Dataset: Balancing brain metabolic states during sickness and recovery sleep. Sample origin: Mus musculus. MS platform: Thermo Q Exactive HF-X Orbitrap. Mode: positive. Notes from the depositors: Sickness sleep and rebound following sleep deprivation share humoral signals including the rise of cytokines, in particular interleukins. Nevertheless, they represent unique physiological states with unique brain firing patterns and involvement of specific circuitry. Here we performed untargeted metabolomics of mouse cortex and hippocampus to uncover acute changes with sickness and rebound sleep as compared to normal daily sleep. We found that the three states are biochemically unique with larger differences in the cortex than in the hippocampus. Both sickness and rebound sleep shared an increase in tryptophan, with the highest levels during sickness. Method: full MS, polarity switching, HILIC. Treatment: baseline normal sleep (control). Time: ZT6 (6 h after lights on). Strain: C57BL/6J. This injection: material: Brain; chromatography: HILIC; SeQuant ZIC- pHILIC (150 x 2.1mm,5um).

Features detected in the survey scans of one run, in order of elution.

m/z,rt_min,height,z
590.790,16.11,6.4e5,-
630.809,16.11,5.6e5,-
546.801,16.11,2.5e5,-
595.809,16.11,1.7e5,-
621.790,16.11,1.6e5,-
716.764,16.11,1.6e5,-
864.720,16.11,1.5e5,-
410.881,16.13,8.1e5,-
506.808,16.13,7.7e5,-
212.089,16.13,2.0e5,-
894.700,16.13,1.7e5,-
682.772,16.15,1.4e6,-
704.754,16.15,5.7e5,-
902.700,16.15,3.7e5,-
850.737,16.15,2.6e5,-
803.727,16.15,2.1e5,-
290.884,16.15,1.9e5,-
408.819,16.15,1.7e5,-
792.736,16.15,1.6e5,-
924.681,16.15,1.5e5,-
638.808,16.16,1.6e6,-
660.790,16.16,1.5e6,-
836.754,16.16,5.9e5,-
880.718,16.16,5.3e5,-
858.736,16.16,4.8e5,-
250.892,16.16,2.7e5,-
342.847,16.16,2.2e5,-
562.801,16.16,1.6e5,-
522.782,16.16,1.3e5,-
540.822,16.16,1.3e5,-
194.085,16.18,3.3e6,-
144.927,16.18,1.1e6,-
698.746,16.18,1.5e5,-
298.912,16.18,1.2e5,-
594.844,16.20,1.9e6,-
616.826,16.20,1.8e6,-
250.051,16.20,9.3e5,-
792.790,16.20,7.8e5,-
814.772,16.20,6.5e5,-
478.818,16.20,4.7e5,-
302.855,16.20,3.5e5,-
184.920,16.20,2.4e5,-
500.800,16.20,2.4e5,-
968.754,16.20,1.9e5,-
152.128,16.22,1.5e6,-
456.836,16.22,9.3e5,-
280.873,16.22,7.5e5,-
770.808,16.22,7.3e5,-
654.782,16.22,4.6e5,-
676.764,16.22,2.7e5,-
277.095,16.22,2.1e5,-
874.710,16.22,1.2e5,-
122.081,16.24,2.9e6,-
572.862,16.24,2.4e6,1
258.891,16.24,1.3e6,-
632.800,16.24,6.3e5,-
808.764,16.24,3.0e5,-
830.745,16.24,1.8e5,-
198.948,16.24,1.7e5,-
438.855,16.24,1.7e5,-
494.792,16.24,1.5e5,-
852.728,16.24,1.5e5,-
198.949,16.24,1.3e5,-
434.855,16.26,1.4e6,-
610.818,16.26,9.1e5,-
748.827,16.26,7.8e5,-
212.089,16.26,3.7e5,-
946.772,16.26,3.2e5,-
78.956,16.26,2.9e5,-
648.774,16.26,2.7e5,-
596.808,16.26,1.9e5,-
238.907,16.26,1.8e5,-
276.930,16.26,1.7e5,-
962.745,16.26,1.6e5,-
420.857,16.26,1.4e5,-
670.756,16.26,1.3e5,-
236.909,16.28,2.8e6,-
786.782,16.28,4.1e5,-
472.810,16.28,3.1e5,-
160.901,16.28,2.7e5,-
296.846,16.28,1.9e5,-
824.737,16.28,1.4e5,-
135.101,16.30,2.6e6,-
176.967,16.30,4.8e5,-
412.872,16.31,2.3e6,-
450.828,16.31,6.9e5,-
274.865,16.31,3.9e5,-
79.990,16.31,1.9e5,-
414.870,16.31,1.6e5,-
180.087,16.31,1.4e5,-
94.930,16.31,1.3e5,-
588.836,16.33,1.4e6,-
252.883,16.33,8.3e5,-
626.792,16.33,3.7e5,-
802.756,16.33,1.8e5,-
612.782,16.33,1.8e5,-
454.829,16.33,1.4e5,-
176.974,16.35,9.9e5,-
566.854,16.35,9.6e5,-
742.818,16.35,6.7e5,-
428.846,16.35,6.5e5,-
176.977,16.35,5.9e5,-
764.800,16.35,5.3e5,-
604.810,16.35,3.9e5,-
392.889,16.35,1.6e5,-
432.847,16.35,1.5e5,-
254.881,16.35,1.3e5,-
176.980,16.35,1.3e5,-
219.001,16.35,1.2e5,-
390.891,16.37,2.0e6,-
780.773,16.37,1.7e5,-
918.782,16.37,1.6e5,-
788.745,16.37,1.3e5,-
122.081,16.41,2.9e6,-
940.764,16.41,2.8e5,-
213.095,16.41,2.7e5,-
590.800,16.41,2.2e5,-
352.921,16.41,1.8e5,-
176.990,16.43,5.9e5,-
135.102,16.46,2.8e6,-
124.097,16.46,2.5e6,-
212.090,16.46,4.1e5,-
924.791,16.46,2.8e5,-
122.081,16.48,3.4e6,-
171.113,16.48,2.9e6,-
132.102,16.48,2.7e6,-
136.022,16.48,1.5e6,-
178.975,16.48,1.2e6,-
212.120,16.48,4.2e5,-
376.921,16.48,1.9e5,-
902.809,16.52,6.0e5,-
750.788,16.52,2.8e5,-
101.071,16.52,1.3e5,-
175.108,16.52,1.3e5,-
212.090,16.54,3.8e5,-
136.112,16.54,1.3e5,-
125.100,16.54,1.2e5,-
135.101,16.56,2.5e6,-
176.967,16.56,9.1e5,-
212.089,16.56,5.3e5,-
212.102,16.56,3.5e5,-
352.922,16.56,3.4e5,-
212.105,16.56,2.1e5,-
430.088,16.56,1.4e5,-
97.101,16.56,1.3e5,-
212.121,16.58,2.7e5,-
95.997,16.58,1.8e5,-
207.124,16.60,1.3e5,-
726.845,16.62,1.3e6,-
926.753,16.62,1.7e5,-
572.850,16.62,1.3e5,-
345.071,16.67,1.4e5,-
122.081,16.69,2.7e6,-
124.097,16.69,2.5e6,-
177.974,16.69,1.0e6,-
352.945,16.69,2.4e5,-
132.102,16.71,2.1e6,-
95.997,16.71,1.7e5,-
558.866,16.71,1.4e5,-
133.086,16.71,1.3e5,-
207.174,16.73,1.2e5,-
574.826,16.77,4.6e5,-
193.993,16.77,2.6e5,-
217.998,16.78,3.4e6,-
396.886,16.78,1.4e5,-
176.952,16.80,7.0e5,-
176.990,16.82,6.7e5,-
239.106,16.82,2.1e5,-
124.087,16.84,9.8e5,-
196.002,16.86,4.3e5,-
352.947,16.86,3.8e5,-
176.957,16.86,1.7e5,-
210.079,16.88,2.0e5,-
262.143,16.88,1.2e5,-
124.097,16.90,2.3e6,-
194.001,16.90,6.3e5,-
194.004,16.90,2.7e5,-
135.101,16.92,2.7e6,-
214.091,16.92,2.6e6,-
176.967,16.92,7.1e5,-
176.990,16.92,7.0e5,-
122.081,16.93,2.7e6,-
171.113,16.95,2.6e6,-
95.996,16.95,2.0e5,-
194.995,16.95,1.5e5,-
158.961,16.99,3.1e6,-
352.947,16.99,3.8e5,-
194.982,17.01,2.5e5,-
712.848,17.01,1.8e5,-
193.992,17.03,2.8e5,-
356.279,17.03,1.2e5,-
124.097,17.05,2.4e6,-
352.922,17.05,3.8e5,-
108.044,17.05,2.1e5,-
552.885,17.05,1.5e5,-
212.089,17.07,4.0e5,-
704.862,17.08,2.7e6,-
530.903,17.08,3.9e5,-
176.980,17.08,1.9e5,-
352.917,17.08,1.6e5,-
